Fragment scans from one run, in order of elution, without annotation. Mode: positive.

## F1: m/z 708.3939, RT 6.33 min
180.1008=1.00
418.1444=0.58
404.2155=0.25
419.1446=0.23
136.1102=0.20
464.1508=0.20
287.1344=0.16
377.1199=0.15
259.1801=0.14
209.0911=0.14
293.1814=0.14
431.1815=0.13
168.1008=0.12
181.1045=0.11
306.1881=0.10
305.1838=0.09
129.1011=0.08
327.1680=0.08
405.2200=0.08
192.0945=0.08
202.0840=0.08
566.1840=0.08
548.1967=0.08
212.0712=0.08
279.1359=0.08
401.1188=0.07
253.0815=0.07
706.3581=0.07

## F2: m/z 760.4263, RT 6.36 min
343.1644=1.00
468.2477=0.30
760.4274=0.29
344.1671=0.20
469.2513=0.12
180.1003=0.10
472.2555=0.04
345.1646=0.03
470.2533=0.03
635.3466=0.03
456.2447=0.03
155.0687=0.02

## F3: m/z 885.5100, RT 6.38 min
885.5089=1.00
468.2478=0.62
593.3290=0.59
343.1646=0.49
760.4246=0.34
469.2484=0.21
180.1011=0.20
344.1713=0.14
761.4321=0.14
594.3329=0.13
456.2463=0.12
883.4889=0.12
591.3206=0.10
595.3525=0.07
581.3312=0.07
293.1892=0.05
155.0687=0.05
635.3301=0.05
470.2573=0.05
181.1069=0.05
303.1652=0.05
305.1879=0.05
882.4656=0.04
331.1660=0.04
343.2090=0.04
582.3409=0.04
758.3948=0.04
301.2068=0.04

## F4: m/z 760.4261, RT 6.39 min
343.1646=1.00
760.4216=0.40
468.2522=0.34
180.1015=0.28
344.1661=0.27
472.2605=0.22
155.0688=0.17
460.2571=0.10
469.2557=0.09
182.0858=0.07
347.1662=0.07
293.1834=0.07
325.1991=0.07
470.2467=0.06
168.1001=0.06
166.0831=0.06
275.1698=0.05
635.3394=0.05
156.0747=0.05
343.2224=0.05
173.0845=0.05
303.1738=0.05
133.0848=0.05
425.2701=0.05
331.1624=0.04
111.0400=0.04
758.4426=0.04
305.1972=0.04

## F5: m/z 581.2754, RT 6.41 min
581.2719=1.00
180.0999=0.45
436.1748=0.17
437.1712=0.15
579.3409=0.13
232.1793=0.13
168.1042=0.11
161.0545=0.11
329.1881=0.10
539.2607=0.10
332.1474=0.09
124.0710=0.09
454.1856=0.08
285.1545=0.08
550.3460=0.08
192.0979=0.08
239.1629=0.08
456.2200=0.07
203.1428=0.07
423.2517=0.07
107.0478=0.07
563.3155=0.07
107.0896=0.06
178.0890=0.06
341.1496=0.06
283.1462=0.06
354.0991=0.06
166.0826=0.06

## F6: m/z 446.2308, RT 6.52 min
446.2318=1.00
428.2189=0.40
327.2667=0.37
355.2600=0.28
168.0990=0.26
180.0957=0.25
199.1475=0.23
238.0874=0.22
147.1124=0.22
131.0849=0.21
145.0995=0.21
169.1000=0.20
313.2091=0.20
337.2472=0.18
143.0882=0.18
206.0977=0.18
342.2010=0.17
159.1136=0.17
161.1287=0.17
429.2236=0.17
137.0513=0.16
133.0599=0.16
149.1301=0.16
301.1472=0.16
309.2539=0.16
175.1053=0.16
249.1865=0.15
247.1687=0.15

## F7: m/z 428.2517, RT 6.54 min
136.1109=1.00
259.1773=0.30
303.1671=0.22
137.1137=0.13
124.0746=0.10
273.2182=0.08
150.0553=0.08
161.1308=0.08
412.3122=0.04
255.2132=0.04
135.1040=0.04
121.0879=0.04
140.1055=0.04
304.1678=0.04
260.1830=0.04
145.1009=0.03
180.1006=0.03
134.0942=0.03
301.1498=0.02
168.0998=0.02
209.1369=0.02
120.0808=0.02
413.3068=0.02
369.1628=0.02

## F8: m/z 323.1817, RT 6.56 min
323.1799=1.00
196.1266=0.24
147.0550=0.13
138.0963=0.13
107.0847=0.11
126.0935=0.11
181.1040=0.10
124.0756=0.10
169.0836=0.09
180.1016=0.09
196.0548=0.09
244.1058=0.08
145.1004=0.08
197.1333=0.08
213.7748=0.08
176.0420=0.08
301.1679=0.08
173.0862=0.08
171.0992=0.08
209.1229=0.08
212.1561=0.08
203.1341=0.08
287.1772=0.08
210.1101=0.07
234.0825=0.07
149.0990=0.07
294.0134=0.07
190.0452=0.07

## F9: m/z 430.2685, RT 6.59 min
136.1109=1.00
303.1642=0.26
259.1783=0.23
137.1130=0.19
150.0526=0.19
124.0768=0.17
140.1044=0.15
304.1702=0.15
138.0941=0.13
213.1659=0.13
181.1008=0.12
273.2166=0.11
414.3351=0.11
222.1383=0.10
180.0986=0.10
161.1345=0.09
203.1571=0.09
215.1744=0.09
201.1558=0.09
227.1322=0.09
110.0719=0.09
285.1577=0.09
326.1512=0.09
108.0839=0.09
333.1070=0.09
126.0883=0.08
159.1155=0.08
264.0771=0.08

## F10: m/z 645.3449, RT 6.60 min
180.1007=1.00
323.1815=0.21
303.1700=0.20
155.0703=0.15
305.1867=0.15
198.0558=0.15
148.0763=0.13
133.0811=0.12
168.1014=0.12
357.1664=0.11
181.1051=0.10
400.2214=0.10
126.0930=0.10
293.1851=0.09
355.1649=0.09
645.3383=0.09
369.1870=0.08
277.1550=0.08
500.2391=0.08
331.1628=0.08
360.1631=0.08
304.1727=0.07
501.2369=0.07
375.1734=0.07
442.2328=0.07
511.2184=0.07
466.2261=0.07
625.3294=0.07

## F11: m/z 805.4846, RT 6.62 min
180.1010=1.00
513.3066=0.84
305.1836=0.44
209.1275=0.31
514.3102=0.24
148.1114=0.24
388.2215=0.20
501.3023=0.12
306.1873=0.11
181.1049=0.09
165.1377=0.08
389.2262=0.08
293.1860=0.07
192.0993=0.07
515.3109=0.06
502.3074=0.06
149.1142=0.04
210.1298=0.04
168.1028=0.03
155.0701=0.03
617.3250=0.03
126.0902=0.02
307.1873=0.02
182.1040=0.02
503.3155=0.02
166.1429=0.02

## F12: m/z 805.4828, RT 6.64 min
180.1012=1.00
513.3035=0.67
305.1828=0.40
388.2238=0.21
514.3063=0.20
209.1271=0.18
148.1107=0.16
181.1050=0.16
155.0710=0.13
501.3036=0.10
306.1877=0.08
165.1375=0.08
293.1865=0.07
502.2901=0.06
617.3220=0.06
390.0851=0.06
515.3081=0.06
192.1041=0.06
168.1023=0.06
803.4611=0.06
182.1087=0.05
593.3145=0.05
149.1139=0.04
221.1324=0.04
129.1019=0.04
195.1119=0.04
166.0875=0.04
492.2318=0.04

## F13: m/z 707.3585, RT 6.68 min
707.3649=1.00
180.1013=0.36
582.2807=0.33
168.0992=0.17
457.1913=0.17
368.1890=0.16
439.1896=0.14
583.2828=0.14
292.1153=0.11
272.1285=0.10
126.0872=0.10
155.0729=0.09
293.1781=0.09
414.2138=0.08
522.2493=0.08
564.2658=0.08
470.2668=0.08
672.3341=0.08
275.1678=0.08
299.1384=0.08
192.1018=0.07
108.0833=0.07
290.1419=0.07
359.1932=0.07
397.1805=0.07
418.1486=0.07
129.0646=0.07
305.1865=0.07

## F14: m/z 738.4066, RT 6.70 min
180.1002=1.00
434.2253=0.32
181.1051=0.13
368.1876=0.12
435.2301=0.08
139.0396=0.06
436.2335=0.05
369.1923=0.05
309.1425=0.04
416.2210=0.04
305.1812=0.04
293.1799=0.04
433.2188=0.04
446.1592=0.04
596.3379=0.03
267.1362=0.03
606.2726=0.03
273.1642=0.03
306.1819=0.03
126.0958=0.03
322.1403=0.03
736.3953=0.03
229.1219=0.03
235.1395=0.03
194.1175=0.03
184.0838=0.03
269.1052=0.03
303.1276=0.03

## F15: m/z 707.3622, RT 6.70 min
707.3682=1.00
180.1005=0.91
368.1874=0.47
595.3522=0.44
580.2755=0.40
181.1045=0.39
582.2759=0.38
596.3608=0.36
470.2635=0.33
383.2206=0.31
299.1397=0.30
375.1918=0.29
591.2862=0.28
293.1836=0.28
583.3102=0.28
166.0854=0.28
178.0863=0.27
360.1671=0.27
497.1404=0.27
136.1134=0.26
326.1035=0.26
271.1015=0.26
273.1329=0.25
323.1713=0.25
704.4371=0.24
181.0505=0.23
294.1418=0.23
275.1298=0.23

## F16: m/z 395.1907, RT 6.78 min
289.1537=1.00
229.1313=0.79
107.0483=0.32
290.1586=0.19
155.0686=0.16
272.1275=0.16
230.1365=0.16
273.1276=0.10
180.1017=0.10
119.0829=0.09
271.1417=0.09
288.1475=0.09
152.0707=0.08
351.1680=0.07
171.1121=0.07
393.2679=0.07
174.0909=0.06
339.2618=0.06
166.0849=0.06
213.1597=0.06
131.0836=0.06
379.2935=0.06
243.1485=0.06
261.1575=0.06
117.0727=0.06
275.1304=0.06
157.0981=0.06
161.0972=0.06

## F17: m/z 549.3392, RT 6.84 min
547.3485=1.00
422.2445=0.99
549.3434=0.92
300.1808=0.90
426.2692=0.68
299.1750=0.61
180.1025=0.59
301.1895=0.56
424.2579=0.56
255.1457=0.54
423.2458=0.39
168.1034=0.36
534.3722=0.36
406.1017=0.32
254.1573=0.30
421.2334=0.24
427.2448=0.24
313.1382=0.24
406.2122=0.23
272.1418=0.23
217.0791=0.22
269.1259=0.21
533.3370=0.21
230.0798=0.21
166.0880=0.21
199.0670=0.20
295.1428=0.20
546.3403=0.20

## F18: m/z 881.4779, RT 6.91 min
464.2162=1.00
589.3027=0.61
465.2202=0.48
590.3047=0.35
881.4820=0.21
180.1000=0.19
754.3746=0.11
591.3125=0.10
301.1567=0.09
879.4601=0.09
756.3942=0.09
155.0706=0.07
468.2470=0.07
293.1844=0.07
466.2271=0.06
297.1222=0.06
181.1052=0.05
462.1967=0.05
126.0886=0.05
588.2740=0.05
757.3976=0.05
166.0871=0.05
191.0859=0.05
168.0980=0.05
305.1880=0.05
136.0750=0.05
213.1141=0.05
563.2766=0.05

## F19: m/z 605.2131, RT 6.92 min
480.1286=1.00
481.1341=0.36
315.0504=0.27
166.0836=0.19
180.1003=0.18
301.1535=0.15
289.1512=0.12
168.1011=0.12
126.0921=0.11
271.1463=0.10
605.2114=0.09
315.1313=0.08
406.0862=0.08
482.1343=0.07
155.0681=0.07
273.1468=0.07
479.1191=0.07
149.0564=0.06
150.0933=0.06
297.1229=0.06
135.0829=0.06
603.3300=0.06
136.0790=0.06
463.2194=0.05
216.0740=0.05
269.1162=0.05
302.1582=0.05
456.2637=0.05

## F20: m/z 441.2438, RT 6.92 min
263.0800=1.00
297.1237=0.91
126.0912=0.52
180.1012=0.37
133.1025=0.36
148.0777=0.32
183.1151=0.30
189.1263=0.30
264.0788=0.29
147.1188=0.29
135.1180=0.28
327.1972=0.28
131.0815=0.28
107.0833=0.28
315.1620=0.27
157.0992=0.26
166.0857=0.26
173.0912=0.25
211.1179=0.25
317.1473=0.25
172.0583=0.25
173.0606=0.25
150.0901=0.24
129.0725=0.24
121.0984=0.23
291.0754=0.23
119.0904=0.23
168.1031=0.23

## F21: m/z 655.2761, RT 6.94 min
655.2755=1.00
596.2618=0.03
180.1009=0.03
537.2487=0.01
582.2577=0.01
169.1022=0.01
323.1762=0.01
597.2598=0.01
653.3557=0.01
375.2157=0.01
177.0911=0.01
166.0860=0.01
303.1721=0.01
335.2024=0.01
583.2262=0.01
108.0773=0.01
314.1414=0.01
635.3303=0.01
155.0664=0.01
238.1091=0.01
297.1428=0.01
152.1070=0.01
527.2557=0.01
315.1109=0.01
255.1534=0.01
622.3335=0.01
222.0880=0.01
356.2307=0.01

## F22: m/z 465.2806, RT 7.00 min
465.2823=1.00
137.0601=0.54
161.1309=0.48
463.2696=0.47
295.1446=0.43
180.1019=0.40
143.0881=0.40
429.2954=0.36
128.0586=0.35
223.1371=0.35
231.1306=0.33
149.0981=0.33
177.0891=0.31
145.1007=0.29
215.1838=0.28
185.0983=0.27
420.2283=0.27
141.0952=0.27
187.1493=0.26
113.0974=0.26
185.1286=0.26
261.1519=0.25
337.2187=0.25
173.1273=0.24
213.1675=0.24
95.0870=0.24
411.2827=0.24
125.0964=0.23

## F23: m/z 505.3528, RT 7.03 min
256.1927=1.00
255.1846=0.63
505.3536=0.45
381.2751=0.35
257.1939=0.20
380.2684=0.15
241.1667=0.12
180.0997=0.09
133.0973=0.08
135.1147=0.07
145.1001=0.07
212.1301=0.06
503.3290=0.06
382.2823=0.06
175.1139=0.06
393.2678=0.05
350.2697=0.05
381.3364=0.05
503.2874=0.05
168.0987=0.05
159.1154=0.05
96.0794=0.04
362.1469=0.04
181.0988=0.04
331.1922=0.04
299.1602=0.04
243.1795=0.04
123.0834=0.04

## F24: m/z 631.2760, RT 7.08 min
180.1003=1.00
462.1992=0.56
297.1157=0.56
311.1353=0.50
463.2046=0.47
285.1579=0.43
284.1578=0.43
279.1132=0.40
629.2900=0.35
283.1058=0.28
168.1043=0.28
310.1302=0.26
179.1014=0.25
141.0670=0.25
444.1916=0.25
494.2120=0.24
328.1423=0.23
149.0899=0.23
500.2559=0.23
629.4175=0.22
146.1003=0.22
213.1096=0.22
613.3606=0.21
293.1865=0.21
478.1893=0.21
471.2799=0.20
299.1315=0.20
297.1605=0.19

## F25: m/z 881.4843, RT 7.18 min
464.2193=1.00
589.3019=0.70
465.2243=0.31
881.4885=0.29
590.3074=0.29
180.1023=0.16
466.2217=0.15
591.3097=0.12
156.0734=0.10
370.2080=0.10
756.3912=0.08
168.1023=0.08
297.1198=0.08
299.1407=0.07
293.1845=0.06
294.1908=0.06
756.4153=0.06
319.2086=0.06
468.2120=0.06
589.2210=0.06
756.4310=0.05
348.1761=0.05
592.3089=0.05
160.0769=0.05
337.1432=0.05
451.2140=0.05
466.3071=0.05
199.0975=0.05

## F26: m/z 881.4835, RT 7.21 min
464.2185=1.00
589.3021=0.55
465.2209=0.41
590.3034=0.26
881.4857=0.21
180.1011=0.11
297.1216=0.10
466.2210=0.09
591.3101=0.07
293.1862=0.06
168.1037=0.06
206.0800=0.05
593.3506=0.05
464.3327=0.05
756.4017=0.05
370.2029=0.04
181.1010=0.04
465.2848=0.04
531.3448=0.04
276.1117=0.04
287.1481=0.04
317.1760=0.04
515.3065=0.04
529.2737=0.04
879.4655=0.04
155.0717=0.03
758.4061=0.03
328.1875=0.03

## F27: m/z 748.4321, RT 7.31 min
180.1023=1.00
456.2517=0.61
331.1666=0.36
457.2529=0.18
305.1854=0.13
181.1054=0.12
332.1688=0.09
152.0703=0.04
303.1728=0.03
458.2591=0.03
126.0930=0.03
306.1866=0.03
166.0870=0.03
455.2664=0.02
293.1809=0.02
155.0719=0.02
163.0836=0.02

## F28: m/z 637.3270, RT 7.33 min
345.1470=1.00
346.1495=0.24
180.1017=0.21
347.1543=0.04
166.0519=0.03
327.1416=0.02

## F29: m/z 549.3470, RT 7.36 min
180.1031=1.00
300.1835=0.41
257.1670=0.29
547.3556=0.25
299.1801=0.18
301.1896=0.15
168.1018=0.15
134.0967=0.13
425.2754=0.13
423.2506=0.12
531.3692=0.12
181.1076=0.11
258.1651=0.09
300.2241=0.09
133.0952=0.09
426.2711=0.08
424.2523=0.08
334.1795=0.08
255.1562=0.08
173.1353=0.08
243.1445=0.08
262.1611=0.08
422.2417=0.07
175.1184=0.07
119.0844=0.07
448.1681=0.07
185.1320=0.07
267.1460=0.07

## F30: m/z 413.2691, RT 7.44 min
413.2698=1.00
175.1521=0.36
394.2072=0.36
131.0862=0.29
187.1474=0.24
173.1338=0.23
337.2543=0.22
159.1214=0.21
147.1189=0.21
135.0798=0.21
145.1002=0.20
215.1800=0.19
361.2489=0.19
119.0880=0.19
133.1032=0.19
107.0899=0.19
411.2713=0.19
189.1302=0.18
183.1170=0.18
109.1044=0.18
243.1440=0.18
135.1183=0.17
161.1317=0.17
358.2852=0.17
385.2161=0.17
211.1449=0.16
125.0997=0.16
199.1458=0.16

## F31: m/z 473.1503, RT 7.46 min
473.1496=1.00
201.1638=0.27
180.1008=0.26
147.1171=0.24
105.0704=0.23
133.1008=0.23
189.1637=0.21
161.1343=0.19
173.1309=0.19
187.1492=0.19
171.1187=0.19
155.0879=0.18
361.1358=0.18
133.0640=0.17
175.1456=0.17
471.2784=0.16
163.0787=0.16
455.3115=0.15
189.1311=0.15
159.1184=0.15
135.1179=0.15
121.1001=0.14
145.1046=0.14
457.3099=0.14
187.1808=0.14
213.1653=0.14
107.0855=0.13
235.1720=0.13

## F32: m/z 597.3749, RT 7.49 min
180.1062=1.00
181.1068=0.28
305.1893=0.19
126.0924=0.05
306.1919=0.03
182.1084=0.02
138.0921=0.02

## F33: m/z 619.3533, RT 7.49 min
315.1704=1.00
202.0853=0.58
327.1703=0.26
316.1729=0.17
619.3530=0.14
148.0742=0.13
180.1026=0.09
203.0880=0.08
328.1735=0.07
317.1764=0.02

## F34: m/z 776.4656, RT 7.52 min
180.1030=1.00
484.2854=0.77
485.2875=0.25
359.1993=0.24
305.1882=0.12
181.1056=0.12
360.2018=0.06
486.2895=0.05
303.1714=0.04
306.1906=0.02
126.0923=0.02

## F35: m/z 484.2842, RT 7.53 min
149.0966=1.00
151.0758=0.49
135.1154=0.42
150.1052=0.42
359.2039=0.42
221.1507=0.37
133.1027=0.35
171.1184=0.31
135.0817=0.31
161.0935=0.30
185.1326=0.28
333.2141=0.27
363.1671=0.27
197.1338=0.26
191.1070=0.26
138.0538=0.26
136.1152=0.25
180.1013=0.25
316.1755=0.24
413.2671=0.24
395.1651=0.23
286.1671=0.23
165.0891=0.23
189.1285=0.23
189.1603=0.23
207.1406=0.23
279.1568=0.22
109.0664=0.22

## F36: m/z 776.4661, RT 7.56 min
180.1028=1.00
484.2849=0.93
485.2878=0.28
359.1989=0.24
305.1889=0.14
181.1058=0.13
303.1712=0.08
360.2012=0.07
486.2899=0.04
306.1904=0.03

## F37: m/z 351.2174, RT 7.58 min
351.2178=1.00
349.2758=0.41
179.1461=0.31
147.1167=0.23
119.0848=0.23
131.0866=0.20
195.1042=0.18
263.1165=0.18
135.0853=0.17
199.1593=0.17
191.0936=0.16
262.0674=0.16
173.0979=0.15
109.0749=0.15
118.0783=0.15
132.9522=0.15
180.1489=0.14
302.6956=0.14
123.0805=0.14
141.0833=0.13
190.0589=0.13
116.0674=0.13
149.0588=0.13
253.2044=0.13
199.1200=0.13
241.2010=0.13
148.9968=0.13
157.1075=0.12

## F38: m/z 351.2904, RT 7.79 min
351.2875=1.00
159.1139=0.18
119.0907=0.18
228.1397=0.17
133.1025=0.17
134.0556=0.17
189.1667=0.15
187.0783=0.14
165.0945=0.13
123.0874=0.12
153.0959=0.12
137.0981=0.12
226.1229=0.12
109.1101=0.12
149.8228=0.12
173.1606=0.12
103.0549=0.11
202.1636=0.11
148.9895=0.11
229.1410=0.11
147.0499=0.11
250.1392=0.11
332.2106=0.11
129.0713=0.10
173.1345=0.10
115.0119=0.10
125.0668=0.10
169.0990=0.10

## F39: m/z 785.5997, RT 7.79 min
357.2827=1.00
358.2849=0.26
339.2713=0.16
375.2922=0.08
135.1173=0.06
376.2947=0.04
340.2733=0.04
321.2600=0.04
221.1553=0.04
359.2894=0.04
261.1870=0.03
161.1331=0.03
235.1698=0.03
247.1709=0.03
149.1321=0.02
209.1536=0.02
215.1810=0.02
175.1485=0.02
243.2119=0.02
207.1402=0.02
195.1392=0.02
147.1173=0.02

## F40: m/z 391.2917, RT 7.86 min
309.2620=1.00
145.1030=0.64
355.2672=0.43
199.1502=0.25
149.1340=0.22
310.2647=0.20
337.2564=0.20
215.1814=0.19
201.1652=0.19
213.1658=0.17
147.1182=0.16
159.1187=0.16
227.1814=0.13
161.1339=0.12
133.1025=0.12
107.0869=0.11
319.2447=0.10
356.2700=0.09
119.0870=0.09
185.1338=0.09
173.1336=0.09
245.1558=0.08
187.1496=0.08
105.0713=0.07
121.1026=0.07
146.1062=0.07
131.0864=0.07
109.1026=0.07

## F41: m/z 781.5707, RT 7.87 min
373.2791=1.00
355.2681=0.84
309.2616=0.55
391.2892=0.39
374.2813=0.22
356.2711=0.19
337.2563=0.18
310.2645=0.12
392.2920=0.10
338.2585=0.05
145.1029=0.04
327.2714=0.03
375.2847=0.03
319.2453=0.03
245.1555=0.03
215.1811=0.03
357.2746=0.03

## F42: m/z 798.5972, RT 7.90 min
391.2887=1.00
373.2785=0.94
413.2714=0.55
355.2664=0.55
392.2916=0.36
374.2800=0.30
309.2618=0.26
409.1792=0.14
337.2579=0.13
356.2686=0.11
408.3124=0.07
310.2629=0.06
393.2917=0.04
605.4110=0.04
338.2638=0.04
375.2849=0.04
401.2610=0.04
363.2497=0.04
401.7554=0.04
414.2806=0.04
180.1017=0.03
605.9058=0.03
410.1861=0.03
411.2737=0.03
145.1015=0.03
407.2403=0.02
299.1436=0.02
411.2376=0.02

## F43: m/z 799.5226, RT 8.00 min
411.2565=1.00
412.2591=0.27
413.2693=0.19
414.2718=0.04
371.2607=0.03

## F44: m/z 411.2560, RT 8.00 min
411.2552=1.00
159.1189=0.04
157.1015=0.02
135.0799=0.02
117.0715=0.02
147.1194=0.02
149.1342=0.02
147.0841=0.02
145.1027=0.02
217.1196=0.02
169.1075=0.02
356.2730=0.02
325.2513=0.01
146.1022=0.01
158.1073=0.01
202.1614=0.01
337.2527=0.01
338.2580=0.01
374.2755=0.01
179.1433=0.01
197.1370=0.01
353.2597=0.01
123.1173=0.01
191.1069=0.01
143.0834=0.01
195.1188=0.01
406.1158=0.01
149.0942=0.01

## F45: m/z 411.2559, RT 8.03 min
411.2554=1.00
309.2631=0.08
155.0740=0.06
145.1019=0.06
215.1750=0.06
395.3003=0.05
201.1311=0.05
208.1149=0.04
189.1234=0.04
310.2648=0.04
91.0549=0.04
355.2615=0.04
121.0650=0.04
181.1061=0.04
99.0440=0.04
137.0588=0.04
123.0458=0.04
149.1370=0.04
159.0810=0.04
201.1713=0.04
216.1858=0.04
119.0881=0.04
133.1029=0.04
185.1355=0.04
394.2255=0.03
163.1446=0.03
348.1987=0.03
235.1765=0.03

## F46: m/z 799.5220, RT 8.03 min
411.2557=1.00
413.2698=0.54
412.2603=0.27
414.2705=0.10
373.2771=0.06
372.2618=0.05
355.2651=0.05
371.2608=0.04
391.2903=0.04
389.2725=0.04
406.3040=0.03
155.0737=0.03
392.2925=0.03
180.0992=0.02
415.2847=0.02
168.1029=0.02

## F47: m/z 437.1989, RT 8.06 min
437.1982=1.00
171.1190=0.16
195.1129=0.13
147.1186=0.13
121.1011=0.12
157.1008=0.11
133.1037=0.11
183.0980=0.11
309.2559=0.11
135.1221=0.11
149.1343=0.11
183.1158=0.11
283.2431=0.11
149.0959=0.10
185.1339=0.10
105.0736=0.10
253.1789=0.10
144.0812=0.10
145.1016=0.10
215.1811=0.10
155.0760=0.09
209.1248=0.09
161.1348=0.09
177.1226=0.09
352.1755=0.09
173.0794=0.09
173.1383=0.09
421.3292=0.09

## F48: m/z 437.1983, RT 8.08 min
437.1974=1.00
213.1628=0.28
145.1022=0.23
173.1368=0.21
187.1479=0.18
147.1204=0.17
135.0858=0.16
133.1029=0.16
123.1245=0.16
105.0710=0.15
195.1238=0.15
175.1485=0.14
303.1220=0.14
137.0603=0.14
125.0603=0.14
163.1526=0.14
381.3222=0.14
227.1811=0.14
211.1534=0.14
185.1365=0.13
241.1642=0.13
285.1869=0.13
260.1437=0.13
297.2461=0.12
165.0930=0.12
173.0775=0.12
309.2640=0.12
327.2301=0.12

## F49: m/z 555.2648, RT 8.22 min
555.2668=1.00
180.0997=0.26
159.0644=0.23
259.1285=0.21
511.2433=0.21
200.1156=0.19
107.0835=0.18
412.1885=0.18
147.1153=0.17
152.1114=0.16
265.1562=0.16
161.0972=0.15
133.1031=0.15
173.1344=0.14
517.2712=0.14
183.1158=0.14
136.1109=0.14
255.1504=0.14
410.3080=0.13
409.3382=0.13
411.4442=0.13
427.2753=0.13
265.1833=0.12
483.3130=0.12
471.2986=0.12
121.1042=0.12
230.1341=0.12
269.1476=0.11

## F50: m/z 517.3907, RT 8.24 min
517.3883=1.00
515.3049=0.17
515.3622=0.16
183.1195=0.14
187.1498=0.13
487.3895=0.13
499.3376=0.13
501.3192=0.11
149.0943=0.10
257.1230=0.10
502.3477=0.09
180.1005=0.08
119.0926=0.08
157.1090=0.08
168.0976=0.08
269.2097=0.08
414.2881=0.08
481.2823=0.07
195.1351=0.07
201.1256=0.07
514.4149=0.07
173.1303=0.07
265.1532=0.07
277.1883=0.07
199.1550=0.06
497.3102=0.06
159.1199=0.06
282.1781=0.06

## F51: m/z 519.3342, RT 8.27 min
519.3356=1.00
517.3469=0.60
517.3771=0.56
517.3643=0.47
159.1167=0.27
187.1497=0.18
487.3857=0.17
149.0939=0.16
207.1402=0.15
277.2120=0.14
516.3529=0.13
377.2496=0.13
223.1474=0.13
516.3104=0.12
331.2141=0.12
151.0717=0.12
321.2926=0.12
183.0833=0.11
133.1046=0.11
283.2046=0.11
319.2578=0.11
145.0986=0.11
177.1334=0.11
217.1293=0.10
231.1419=0.10
516.3867=0.10
165.0939=0.10
261.1445=0.10

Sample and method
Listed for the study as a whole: Homo sapiens, Rattus norvegicus
Acquired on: maXis
Preparation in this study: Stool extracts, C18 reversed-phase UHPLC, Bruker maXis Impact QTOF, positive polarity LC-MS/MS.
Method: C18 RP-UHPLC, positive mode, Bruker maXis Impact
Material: stool
Title: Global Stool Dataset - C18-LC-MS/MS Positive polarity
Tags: Stool
Accession: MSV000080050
